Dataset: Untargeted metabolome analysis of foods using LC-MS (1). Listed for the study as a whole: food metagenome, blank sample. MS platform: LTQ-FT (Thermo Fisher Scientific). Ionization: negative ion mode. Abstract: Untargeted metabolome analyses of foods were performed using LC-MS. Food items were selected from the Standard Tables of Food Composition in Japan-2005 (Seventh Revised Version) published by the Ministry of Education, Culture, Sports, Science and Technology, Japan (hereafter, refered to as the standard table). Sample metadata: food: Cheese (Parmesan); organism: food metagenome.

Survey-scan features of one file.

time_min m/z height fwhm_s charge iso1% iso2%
11.36 682.499 3.5e4 17 - - -
11.36 448.668 2.8e4 19 - - -
11.36 698.562 2.7e4 19 - - -
11.36 684.539 2.2e4 17 - - -
11.36 1026.256 2.0e4 14 - - -
11.36 694.568 1.9e4 22 - - -
11.36 398.741 1.9e4 24 - - -
11.36 914.335 1.9e4 12 - - -
11.36 810.442 1.7e4 22 - - -
11.36 516.655 1.7e4 20 - - -
11.36 458.696 1.6e4 18 - - -
11.36 788.431 1.6e4 12 - - -
11.36 589.570 1.5e4 12 - - -
11.36 732.705 1.5e4 19 - - -
11.36 220.871 1.4e4 22 - - -
11.36 634.569 1.4e4 16 - - -
11.36 340.782 1.2e4 17 - - -
11.36 881.360 1.1e4 12 - - -
11.39 616.552 6.3e4 19 - - -
11.39 510.664 5.6e4 24 - - -
11.39 538.754 4.6e4 16 - - -
11.39 514.658 4.4e4 20 - - -
11.39 396.744 4.2e4 22 - - -
11.39 566.582 3.9e4 19 - - -
11.39 892.496 3.8e4 14 - - -
11.39 424.948 3.7e4 73 - - -
11.39 636.609 3.5e4 24 - - -
11.39 522.690 3.2e4 26 - - -
11.39 808.399 3.1e4 16 - - -
11.39 865.485 3.1e4 14 - - -
11.39 566.626 2.9e4 20 - - -
11.39 1030.251 2.8e4 12 - - -
11.39 716.624 2.6e4 18 - - -
11.39 1028.254 2.6e4 15 - - -
11.39 740.457 2.3e4 14 - - -
11.39 460.737 2.0e4 26 - - -
11.39 513.740 1.9e4 12 - - -
11.39 770.589 1.8e4 9 - - -
11.39 850.385 1.7e4 9 - - -
11.39 978.327 1.6e4 20 - - -
11.39 590.569 1.6e4 10 - - -
11.39 708.482 1.6e4 10 - - -
11.39 1064.376 1.4e4 15 - - -
11.39 832.539 1.3e4 26 - - -
11.42 394.747 4.9e4 24 - - -
11.42 598.709 4.7e4 15 - - -
11.42 736.463 4.4e4 22 - - -
11.42 324.763 4.4e4 17 - - -
11.42 656.667 4.2e4 16 - - -
11.42 863.488 4.0e4 10 - - -
11.42 714.626 3.5e4 17 - - -
11.42 540.750 3.5e4 20 - - -
11.42 654.670 3.4e4 10 - - -
11.42 861.491 3.4e4 12 - - -
11.42 330.754 3.3e4 18 - - -
11.42 658.664 3.3e4 16 - - -
11.42 631.654 3.2e4 10 - - -
11.42 382.721 3.0e4 20 - - -
11.42 627.659 2.9e4 12 - - -
11.42 571.698 2.9e4 12 - - -
11.42 774.582 2.9e4 15 - - -
11.42 392.750 2.7e4 20 - - -
11.42 841.506 2.5e4 10 - - -
11.42 886.505 2.3e4 12 - - -
11.42 453.784 2.2e4 7 - - -
11.42 569.701 2.1e4 12 - - -
11.42 210.842 2.1e4 20 - - -
11.42 606.741 2.0e4 25 - - -
11.42 814.390 1.9e4 26 - - -
11.42 685.617 1.9e4 10 - - -
11.42 867.482 1.9e4 9 - - -
11.42 843.504 1.9e4 10 - - -
11.42 960.969 1.8e4 16 - - -
11.42 724.655 1.7e4 16 - - -
11.42 511.743 1.7e4 7 - - -
11.42 776.578 1.6e4 7 - - -
11.42 908.342 1.4e4 9 - - -
11.42 455.781 1.4e4 9 - - -
11.42 484.789 1.4e4 20 - - -
11.42 626.537 1.3e4 12 - - -
11.42 602.703 1.3e4 24 - - -
11.42 816.388 1.3e4 19 - - -
11.42 882.358 1.2e4 14 - - -
11.45 806.448 6.2e4 22 - - -
11.45 336.788 5.0e4 24 - - -
11.45 890.498 4.9e4 14 - - -
11.45 596.712 3.9e4 15 - - -
11.45 629.656 3.9e4 12 - - -
11.45 888.501 3.8e4 12 - - -
11.45 810.396 3.8e4 21 - - -
11.45 616.788 3.6e4 19 - - -
11.45 600.706 3.6e4 16 - - -
11.45 808.445 3.6e4 22 - - -
11.45 480.795 3.3e4 12 - - -
11.45 272.795 3.2e4 24 - - -
11.45 482.792 2.6e4 13 - - -
11.45 712.629 2.5e4 9 - - -
11.45 772.585 2.4e4 12 - - -
11.45 542.748 2.3e4 20 - - -
11.45 594.715 2.1e4 11 - - -
11.45 802.410 2.0e4 19 - - -
11.45 689.611 1.9e4 12 - - -
11.45 422.836 1.8e4 15 - - -
11.45 573.695 1.8e4 7 - - -
11.45 718.620 1.7e4 9 - - -
11.45 508.624 1.6e4 24 - - -
11.45 548.783 1.4e4 15 - - -
11.45 823.402 1.2e4 12 - - -
11.48 613.787 5.0e4 11 1 22 -
11.48 618.785 4.5e4 17 - - -
11.48 440.680 3.8e4 20 - - -
11.48 576.565 3.5e4 24 - - -
11.48 812.393 3.3e4 23 - - -
11.48 578.562 2.6e4 23 - - -
11.48 696.565 2.3e4 22 - - -
11.48 912.571 2.1e4 13 - - -
11.48 574.568 2.1e4 23 - - -
11.48 536.756 2.0e4 7 - - -
11.48 518.606 1.9e4 21 - - -
11.48 732.469 1.8e4 16 - - -
11.48 736.699 1.8e4 23 - - -
11.48 894.493 1.8e4 12 - - -
11.48 516.609 1.7e4 18 - - -
11.48 208.845 1.5e4 25 - - -
11.48 556.833 1.4e4 19 - - -
11.48 444.910 1.4e4 20 - - -
11.48 424.833 1.4e4 19 - - -
11.51 638.607 3.6e4 24 - - -
11.51 558.830 3.5e4 17 - - -
11.51 676.744 3.3e4 21 - - -
11.51 560.827 3.2e4 17 - - -
11.51 500.871 3.0e4 16 - - -
11.51 620.782 2.7e4 16 - - -
11.51 734.702 2.7e4 15 - - -
11.51 678.741 2.4e4 15 - - -
11.51 502.868 2.4e4 13 - - -
11.51 674.747 2.4e4 19 - - -
11.51 910.574 2.1e4 20 - - -
11.51 210.842 1.9e4 21 - - -
11.51 806.403 1.9e4 21 - - -
11.51 562.824 1.7e4 17 - - -
11.51 580.559 1.6e4 23 - - -
11.51 816.431 1.6e4 19 - - -
11.51 639.685 1.5e4 22 - - -
11.51 744.496 1.5e4 20 - - -
11.51 586.594 1.4e4 19 - - -
11.54 580.649 5.3e4 26 - - -
11.54 578.652 4.9e4 14 - - -
11.54 276.833 3.9e4 26 - - -
11.54 871.519 3.1e4 14 - - -
11.54 508.667 2.8e4 22 - - -
11.54 820.425 2.5e4 20 - - -
11.54 686.772 2.2e4 10 - - -
11.54 524.687 2.0e4 26 - - -
11.54 382.957 1.9e4 10 - - -
11.54 384.954 1.8e4 23 - - -
11.54 873.517 1.8e4 19 - - -
11.54 608.738 1.7e4 12 - - -
11.54 697.643 1.5e4 23 - - -
11.54 588.591 1.5e4 16 - - -
11.54 822.422 1.4e4 17 - - -
11.54 218.874 1.4e4 25 - - -
11.54 688.768 1.3e4 14 - - -
11.54 626.817 1.2e4 9 - - -
11.58 693.649 4.4e4 15 - - -
11.58 695.646 3.2e4 12 - - -
11.58 869.522 3.0e4 11 - - -
11.58 867.525 2.7e4 11 - - -
11.58 280.827 2.6e4 26 - - -
11.58 645.718 2.4e4 9 - - -
11.58 585.764 2.2e4 11 - - -
11.58 502.210 2.1e4 14 - - -
11.58 573.738 2.1e4 13 - - -
11.58 414.805 1.9e4 9 - - -
11.58 472.763 1.7e4 9 - - -
11.58 701.680 1.4e4 11 - - -
11.58 705.675 1.2e4 11 - - -
11.58 581.727 1.2e4 9 - - -
11.61 577.732 4.8e4 15 - - -
11.61 633.693 4.6e4 15 - - -
11.61 394.595 3.3e4 20 - - -
11.61 457.821 2.9e4 15 - - -
11.61 579.729 2.8e4 15 - - -
11.61 518.093 2.5e4 76 - - -
11.61 691.651 2.4e4 13 - - -
11.61 709.623 2.3e4 8 - - -
11.61 552.448 2.3e4 23 - - -
11.61 631.697 2.2e4 8 - - -
11.61 527.805 2.2e4 15 - - -
11.61 751.608 2.1e4 11 - - -
11.61 467.849 2.1e4 13 - - -
11.61 469.847 1.8e4 15 - - -
11.61 647.716 1.3e4 11 - - -
11.65 560.325 5.5e4 83 - - -
11.65 635.691 5.3e4 15 - - -
11.65 401.859 4.6e4 16 - - -
11.65 517.777 4.3e4 15 - - -
11.65 637.688 4.0e4 15 - - -
11.65 1381.053 4.0e4 11 - - -
11.65 459.818 3.9e4 17 - - -
